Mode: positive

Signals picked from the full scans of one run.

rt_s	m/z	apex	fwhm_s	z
833	158.006	3.2e1	4	-
833	394.347	3.1e1	4	-
834	186.979	6.4e1	6	-
834	615.490	4.9e1	13	-
834	439.397	3.3e1	8	-
834	448.389	3.3e1	6	-
834	313.909	3.0e1	6	-
834	484.388	6.4e1	4	-
835	424.378	6.7e1	11	-
835	791.601	3.2e1	6	-
835	746.569	1.1e2	48	-
835	572.447	4.3e1	6	-
835	408.360	4.2e1	9	-
835	672.538	2.8e1	4	-
836	366.326	4.0e1	7	-
836	600.474	3.2e1	13	-
836	284.912	3.0e1	7	-
836	410.361	6.1e1	10	-
836	616.482	3.1e1	6	-
836	142.992	3.0e1	14	-
837	512.417	5.7e1	15	-
837	751.525	2.9e1	19	-
837	101.072	5.9e1	36	-
837	440.363	5.9e1	8	-
837	703.553	5.1e1	5	1
837	659.522	4.8e1	7	-
837	394.352	4.1e1	10	-
837	540.443	3.0e1	10	-
838	450.409	4.2e1	11	-
838	529.432	3.0e1	4	-
838	485.395	2.8e1	6	-
838	438.392	9.1e1	18	-
838	422.373	4.1e1	9	-
838	407.333	3.2e1	12	-
838	174.959	2.8e1	4	-
839	380.331	3.2e1	6	-
839	464.423	2.9e1	3	-
839	223.989	7.6e1	16	-
839	158.965	3.9e1	6	-
839	141.960	3.3e1	5	-
839	396.345	3.1e1	5	-
840	149.954	6.5e1	8	-
840	487.370	2.8e1	7	-
840	482.406	8.7e1	15	1
841	790.590	6.0e1	6	-
841	703.543	5.1e1	7	-
841	243.890	4.2e1	3	-
841	448.387	3.9e1	9	-
841	443.342	3.6e1	4	-
841	440.359	4.6e1	4	-
841	396.334	4.1e1	3	-
842	145.955	3.0e1	15	-
843	482.413	7.3e1	6	-
843	186.978	6.9e1	4	-
843	377.327	2.9e1	3	-
843	156.995	2.8e1	3	-
843	141.985	8.3e1	53	-
843	143.961	7.4e1	13	-
843	140.997	6.5e1	48	-
843	158.965	3.1e1	5	-
843	485.385	3.0e1	6	-
844	421.348	3.5e1	4	-
844	165.990	3.4e1	19	-
844	408.365	5.5e1	9	-
844	462.407	3.6e1	9	-
844	144.984	3.0e1	6	-
845	556.441	3.9e1	12	-
845	158.968	4.1e1	6	-
845	379.306	3.1e1	16	-
846	396.347	3.5e1	2	-
846	571.463	5.3e1	11	-
846	659.520	5.2e1	26	-
846	512.407	4.2e1	8	-
846	834.610	3.9e1	8	-
846	141.962	3.6e1	9	-
846	804.611	3.0e1	8	-
847	438.390	8.7e1	7	-
847	702.549	9.8e1	5	-
847	440.365	6.5e1	7	-
847	450.408	4.4e1	2	-
847	498.399	4.2e1	10	-
847	465.393	4.1e1	11	-
847	394.347	2.9e1	4	-
848	468.387	4.2e1	6	-
848	584.476	4.1e1	15	-
848	703.543	4.5e1	3	-
848	616.474	3.2e1	9	-
848	453.411	3.2e1	4	-
849	527.440	4.6e1	16	-
849	475.417	3.7e1	5	-
849	145.960	3.3e1	4	-
849	542.431	3.3e1	5	-
849	791.613	2.9e1	5	-
849	241.886	2.8e1	11	-
849	439.401	3.8e1	7	-
849	747.572	3.5e1	11	-
850	482.404	9.0e1	4	-
850	572.449	5.0e1	11	-
850	482.411	9.0e1	7	-
850	102.509	6.1e1	142	-
850	436.394	3.9e1	5	-
851	487.360	3.7e1	3	-
851	672.527	3.5e1	20	-
851	145.955	3.2e1	3	-
851	462.413	3.5e1	5	-
852	408.368	6.5e1	5	-
852	540.457	3.6e1	11	-
852	616.483	3.2e1	9	-
852	448.395	3.0e1	6	-
852	438.396	8.6e1	5	-
852	140.998	7.1e1	12	-
853	143.964	8.6e1	19	-
853	356.389	5.8e1	16	-
853	483.405	3.8e1	6	-
853	151.952	3.7e1	29	-
853	760.578	3.3e1	7	-
853	465.410	3.6e1	5	-
853	154.975	3.4e1	5	-
853	426.413	3.3e1	10	-
853	485.383	3.2e1	6	-
853	380.336	3.1e1	3	-
854	452.407	8.7e1	19	-
854	703.544	4.9e1	11	-
854	421.357	4.3e1	21	-
854	427.396	3.2e1	4	-
854	142.992	2.9e1	7	-
854	153.954	3.5e1	18	-
854	145.960	3.4e1	7	-
855	422.376	4.2e1	12	-
855	377.329	3.7e1	11	-
855	542.435	3.5e1	3	-
855	427.389	3.4e1	4	-
855	410.361	6.4e1	9	-
855	616.469	2.8e1	7	-
856	662.242	4.6e1	3	-
856	366.323	4.4e1	20	-
856	396.342	4.4e1	18	-
856	487.364	4.0e1	3	-
856	465.386	3.6e1	5	-
856	716.557	2.9e1	4	1
856	482.405	9.4e1	10	-
856	484.390	8.3e1	32	-
856	615.500	4.6e1	8	-
856	628.503	3.6e1	4	-
857	223.990	8.3e1	35	-
857	450.412	4.7e1	10	-
857	468.395	4.6e1	8	-
857	439.404	3.4e1	7	-
857	556.437	3.8e1	2	-
857	445.317	2.9e1	5	-
858	464.421	5.0e1	7	-
858	443.335	4.9e1	24	-
858	401.290	3.3e1	11	-
858	703.538	3.1e1	5	-
859	440.364	6.5e1	2	-
859	529.432	4.3e1	9	-
859	453.418	3.9e1	6	-
860	572.464	5.3e1	9	-
860	485.389	2.9e1	9	-
860	377.323	3.7e1	3	-
861	483.409	4.3e1	9	-
861	165.994	3.5e1	9	-
861	475.419	3.1e1	4	-
861	186.982	7.7e1	26	-
861	571.471	4.9e1	31	-
861	527.436	4.6e1	12	-
861	151.954	3.8e1	12	-
861	488.422	3.3e1	9	-
862	182.965	1.1e2	66	-
862	496.424	6.4e1	30	1
862	149.955	5.8e1	45	-
862	245.886	3.1e1	6	-
863	702.539	7.4e1	17	-
863	661.225	3.4e1	6	-
863	151.951	3.2e1	6	-
863	286.904	2.8e1	13	-
864	394.351	4.8e1	14	-
864	335.279	4.4e1	18	-
864	615.499	4.2e1	4	-
864	102.128	3.6e1	5	-
864	498.405	5.6e1	20	-
864	616.473	3.3e1	6	-
865	452.408	9.9e1	15	1
865	454.398	8.8e1	5	-
865	496.420	6.4e1	7	-
865	478.443	5.1e1	5	-
865	542.432	3.6e1	13	-
865	661.240	3.0e1	5	-
866	140.999	6.8e1	6	-
866	790.595	4.4e1	31	-
866	153.958	3.6e1	17	-
866	540.450	4.6e1	15	-
866	487.368	3.8e1	10	-
866	436.394	3.2e1	3	-
867	476.420	4.6e1	8	-
867	586.464	3.0e1	3	-
867	145.955	3.7e1	23	-
868	746.569	5.7e1	13	-
868	716.564	3.1e1	6	1
868	494.470	3.1e1	7	-
868	427.378	4.7e1	3	-
868	480.448	3.6e1	12	-
868	659.515	3.6e1	5	-
868	445.326	3.1e1	6	-
868	576.546	3.0e1	8	-
869	572.448	5.6e1	11	-
869	450.412	5.3e1	11	-
869	144.984	4.0e1	25	-
869	165.990	3.7e1	15	-
869	174.957	2.9e1	3	-
869	476.430	4.7e1	3	-
869	529.438	4.7e1	6	-
870	438.391	1.1e2	59	1
870	427.386	4.9e1	2	-
870	426.418	2.9e1	6	-
870	484.393	8.0e1	2	-
870	408.364	6.1e1	15	-
870	149.952	4.5e1	4	-
870	475.413	3.5e1	10	-
870	149.025	3.4e1	12	-
870	428.404	3.3e1	3	-
871	556.445	4.8e1	5	-
871	672.537	3.4e1	16	-
871	512.419	5.9e1	9	-
871	243.886	5.4e1	18	-
871	566.562	2.8e1	7	-
872	443.338	4.5e1	17	-
872	421.358	4.1e1	14	-
872	377.328	3.7e1	11	-
872	479.438	3.3e1	5	-
872	485.387	3.2e1	5	-
872	409.359	3.2e1	12	-
872	452.413	9.2e1	5	-
872	410.356	7.1e1	22	-
872	506.466	3.7e1	12	-
872	241.889	3.0e1	4	-
872	449.374	2.9e1	4	-
873	426.407	4.1e1	5	-
873	616.457	3.2e1	8	-
873	510.412	2.8e1	6	-
873	464.422	5.3e1	14	-
874	141.984	7.4e1	13	-
874	401.293	4.9e1	3	-
874	423.351	4.2e1	6	-
874	313.904	2.8e1	13	-
875	572.456	5.9e1	3	-
875	530.459	3.6e1	5	-
875	445.321	3.5e1	9	-
875	436.382	3.0e1	6	-
875	424.365	5.5e1	4	-
875	674.490	3.8e1	5	-
876	478.438	6.4e1	3	-
876	468.458	4.1e1	4	-
876	380.335	4.0e1	10	-
876	494.473	3.9e1	6	-
876	412.393	3.4e1	6	-
876	608.605	3.0e1	5	-
876	408.368	5.7e1	12	-
876	487.380	3.8e1	6	-
877	672.534	3.5e1	3	-
877	477.423	2.9e1	9	-
877	243.888	6.4e1	3	1
877	439.391	2.9e1	8	-
877	493.452	2.9e1	3	-
878	529.445	5.6e1	7	-
878	746.567	4.3e1	8	-
878	592.582	2.9e1	8	-
878	462.415	3.5e1	11	-
879	464.420	6.2e1	7	-
879	548.518	3.6e1	3	-
879	616.466	3.4e1	4	-
879	436.383	3.1e1	3	-
880	526.432	8.9e1	10	-
880	394.350	3.9e1	7	-
880	615.496	3.2e1	2	-
880	478.430	7.3e1	5	-
880	410.350	6.4e1	8	-
880	584.480	4.5e1	5	-
880	442.440	3.4e1	7	-
880	145.959	3.4e1	9	-
881	570.469	9.5e1	5	-
881	482.425	8.8e1	3	-
881	520.489	4.3e1	9	-
881	564.555	3.9e1	5	-
881	566.567	3.4e1	7	-
881	426.402	3.3e1	8	-
881	466.433	8.4e1	17	-
881	628.511	4.7e1	11	-
881	494.812	3.4e1	5	-
881	481.460	3.4e1	13	-
881	451.399	3.3e1	12	-
881	790.609	3.1e1	3	1
882	512.409	5.4e1	3	-
882	498.399	5.2e1	6	-
882	411.359	3.5e1	8	-
882	538.523	3.7e1	4	-
882	703.542	3.4e1	7	-
882	286.911	3.3e1	6	-
882	313.910	3.2e1	13	-
882	377.322	3.0e1	5	-
883	637.308	9.6e1	6	-
883	149.026	3.9e1	11	-
883	394.345	3.6e1	8	-
883	379.314	3.2e1	4	-
883	606.601	3.1e1	6	-
883	528.421	8.5e1	20	-
883	256.266	7.8e1	12	-
883	141.987	7.1e1	5	-
883	485.389	4.1e1	8	-
883	401.297	3.5e1	4	-
884	454.377	7.0e1	4	-
884	490.441	5.7e1	23	-
884	512.423	5.5e1	11	-
884	245.881	3.1e1	7	-
884	462.407	2.8e1	5	-
884	572.445	6.1e1	13	-
884	556.459	5.3e1	3	-
884	506.474	4.6e1	3	-
884	548.514	4.5e1	3	-
884	530.461	4.2e1	4	-
884	527.432	3.5e1	8	-
884	456.454	3.1e1	6	-
884	616.483	3.1e1	6	-
885	410.356	7.1e1	4	-
885	424.374	5.6e1	28	-
885	518.480	4.6e1	4	-
885	440.357	5.3e1	4	-
885	380.339	3.4e1	4	-
885	578.563	3.3e1	13	-
886	492.450	4.8e1	5	-
886	580.587	3.4e1	12	-
886	536.516	2.8e1	9	-
886	153.956	2.8e1	10	-
886	151.953	2.9e1	15	-
886	516.454	2.8e1	3	-
887	401.288	3.7e1	4	-
887	716.561	3.1e1	9	-
887	336.299	2.8e1	5	-
887	482.424	9.9e1	6	-
887	466.437	9.4e1	7	-
887	476.421	5.5e1	14	-
887	408.361	5.4e1	7	-
887	499.409	3.4e1	4	-
888	584.470	5.5e1	4	-
888	600.470	4.7e1	6	-
888	494.810	3.3e1	4	-
888	564.543	3.2e1	7	-
888	503.432	3.0e1	6	-
888	462.401	2.9e1	5	-
888	468.387	5.6e1	7	-
888	615.499	4.0e1	7	-
888	564.554	3.7e1	6	-
888	491.436	2.9e1	5	-
889	366.322	5.5e1	13	-
889	628.510	5.4e1	8	-
889	604.576	4.1e1	13	-
889	450.411	3.8e1	9	-
889	462.410	3.1e1	5	-
889	241.884	2.9e1	15	-
889	548.519	4.9e1	4	-
890	530.467	5.2e1	6	-
890	513.417	3.0e1	3	-
890	494.818	2.8e1	4	-
891	401.293	5.0e1	9	-
891	571.474	4.3e1	6	-
891	594.602	3.7e1	3	-
891	660.501	3.1e1	4	-
891	474.403	2.9e1	5	-
891	144.985	4.0e1	18	-
891	616.475	4.0e1	4	-
891	557.450	3.1e1	6	-
891	477.419	3.0e1	14	-
891	399.318	2.9e1	3	-
892	480.461	8.9e1	5	-
892	498.402	6.3e1	14	1
892	475.413	5.7e1	7	-
892	141.959	4.9e1	7	-
892	519.469	3.1e1	2	-
892	473.358	2.9e1	3	-
892	533.478	2.9e1	3	-
892	379.305	4.3e1	6	-
892	672.527	3.6e1	16	-
892	543.442	3.4e1	3	-
893	484.384	9.3e1	5	-
893	482.410	6.5e1	3	-
893	572.455	6.4e1	6	-
893	283.280	5.0e1	5	-
893	391.291	3.3e1	11	-
893	440.368	9.3e1	7	-
893	492.450	7.6e1	4	-
893	481.453	4.3e1	4	-
893	174.964	3.9e1	9	-
893	527.427	3.9e1	8	-
893	541.458	3.8e1	7	-
893	618.612	3.0e1	6	-
893	409.362	2.7e1	6	-
894	243.886	7.9e1	20	-
894	702.539	6.5e1	15	-
894	476.423	5.6e1	5	-
894	465.412	4.8e1	8	-
